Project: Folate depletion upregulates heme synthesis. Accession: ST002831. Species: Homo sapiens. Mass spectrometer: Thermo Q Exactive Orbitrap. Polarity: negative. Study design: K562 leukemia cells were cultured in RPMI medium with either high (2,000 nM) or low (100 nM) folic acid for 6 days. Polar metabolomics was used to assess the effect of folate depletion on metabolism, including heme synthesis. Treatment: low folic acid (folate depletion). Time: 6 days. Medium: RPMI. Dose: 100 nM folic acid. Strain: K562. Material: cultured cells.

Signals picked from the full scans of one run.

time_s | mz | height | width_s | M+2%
586 | 410.083 | 2.2e5 | 19 | -
586 | 91.022 | 2.1e5 | 293 | -
586 | 152.012 | 1.6e5 | 17 | -
586 | 300.036 | 1.6e5 | 11 | -
586 | 199.170 | 1.5e5 | 136 | -
586 | 264.072 | 1.3e5 | 21 | -
586 | 241.035 | 1.1e5 | 27 | -
586 | 216.051 | 1.0e5 | 19 | -
586 | 337.063 | 9.7e4 | 13 | -
589 | 278.088 | 2.5e5 | 12 | -
589 | 114.056 | 7.8e4 | 46 | -
589 | 137.024 | 7.7e4 | 30 | -
590 | 301.065 | 5.6e5 | 8 | -
591 | 201.040 | 4.8e5 | 13 | -
591 | 301.053 | 1.2e5 | 6 | -
591 | 300.049 | 1.1e5 | 15 | -
591 | 145.014 | 8.7e4 | 15 | -
591 | 182.009 | 8.3e4 | 13 | -
591 | 269.041 | 7.5e4 | 16 | -
592 | 303.036 | 4.6e5 | 14 | -
592 | 247.046 | 1.7e5 | 20 | -
592 | 386.073 | 1.3e5 | 13 | -
592 | 315.096 | 1.1e5 | 10 | -
593 | 181.014 | 7.6e5 | 17 | -
593 | 320.062 | 3.9e5 | 23 | -
593 | 132.035 | 3.6e5 | 9 | -
593 | 249.025 | 2.0e5 | 10 | -
593 | 196.025 | 1.8e5 | 17 | -
593 | 342.046 | 1.8e5 | 18 | -
593 | 269.030 | 1.6e5 | 25 | -
593 | 321.046 | 1.3e5 | 14 | -
593 | 343.049 | 1.3e5 | 12 | -
593 | 221.030 | 1.1e5 | 10 | -
593 | 512.051 | 9.5e4 | 12 | -
593 | 299.052 | 8.5e4 | 14 | -
593 | 307.114 | 8.5e4 | 8 | -
593 | 345.046 | 8.0e4 | 17 | -
593 | 374.073 | 8.0e4 | 17 | -
593 | 303.024 | 7.9e4 | 9 | -
594 | 334.126 | 1.4e5 | 10 | -
595 | 134.034 | 5.0e5 | 11 | -
595 | 462.082 | 4.7e5 | 11 | -
595 | 137.040 | 3.4e5 | 11 | -
595 | 211.025 | 3.3e5 | 15 | -
595 | 198.041 | 2.9e5 | 19 | -
595 | 275.041 | 2.4e5 | 13 | -
595 | 367.052 | 2.3e5 | 11 | -
595 | 244.046 | 2.2e5 | 11 | -
595 | 133.027 | 2.1e5 | 11 | -
595 | 326.026 | 2.0e5 | 7 | -
595 | 187.987 | 1.9e5 | 13 | -
595 | 287.037 | 1.8e5 | 8 | -
595 | 189.004 | 1.6e5 | 15 | -
595 | 385.041 | 1.5e5 | 10 | -
595 | 232.046 | 1.3e5 | 12 | -
595 | 168.082 | 1.1e5 | 369 | -
595 | 170.009 | 1.0e5 | 17 | -
595 | 184.025 | 9.9e4 | 41 | -
595 | 309.031 | 9.8e4 | 6 | -
595 | 411.068 | 9.2e4 | 11 | -
595 | 337.077 | 9.2e4 | 13 | -
595 | 303.015 | 9.1e4 | 8 | -
595 | 200.056 | 8.9e4 | 11 | -
595 | 197.020 | 8.3e4 | 11 | -
595 | 152.035 | 7.7e4 | 30 | -
595 | 442.070 | 7.7e4 | 6 | -
595 | 272.053 | 7.5e4 | 12 | -
595 | 375.040 | 7.4e4 | 14 | -
595 | 182.993 | 7.4e4 | 11 | -
595 | 408.042 | 7.3e4 | 9 | -
596 | 361.041 | 5.9e5 | 14 | 2
596 | 290.052 | 2.8e5 | 29 | -
596 | 304.044 | 2.2e5 | 7 | -
596 | 358.018 | 1.5e5 | 8 | -
597 | 322.078 | 6.7e5 | 11 | -
597 | 306.047 | 5.0e5 | 13 | -
597 | 217.035 | 4.3e5 | 13 | -
597 | 206.067 | 3.8e5 | 13 | -
597 | 273.025 | 3.4e5 | 17 | -
597 | 132.036 | 3.4e5 | 11 | -
597 | 362.073 | 1.7e5 | 15 | -
597 | 309.046 | 1.6e5 | 17 | -
597 | 204.051 | 1.5e5 | 13 | -
597 | 246.062 | 1.4e5 | 16 | -
597 | 328.031 | 1.3e5 | 31 | -
597 | 284.041 | 1.2e5 | 12 | -
597 | 257.030 | 9.8e4 | 14 | -
597 | 327.036 | 9.7e4 | 9 | -
597 | 239.003 | 9.4e4 | 12 | -
597 | 168.030 | 9.3e4 | 13 | -
597 | 478.090 | 8.7e4 | 10 | -
597 | 448.110 | 8.3e4 | 8 | -
597 | 169.986 | 8.2e4 | 11 | -
597 | 356.062 | 7.8e4 | 17 | -
597 | 258.062 | 7.5e4 | 11 | -
598 | 243.014 | 3.5e5 | 19 | -
598 | 392.083 | 1.1e5 | 25 | -
599 | 274.056 | 6.0e5 | 18 | -
599 | 228.028 | 4.6e5 | 12 | -
599 | 308.062 | 3.6e5 | 12 | 8
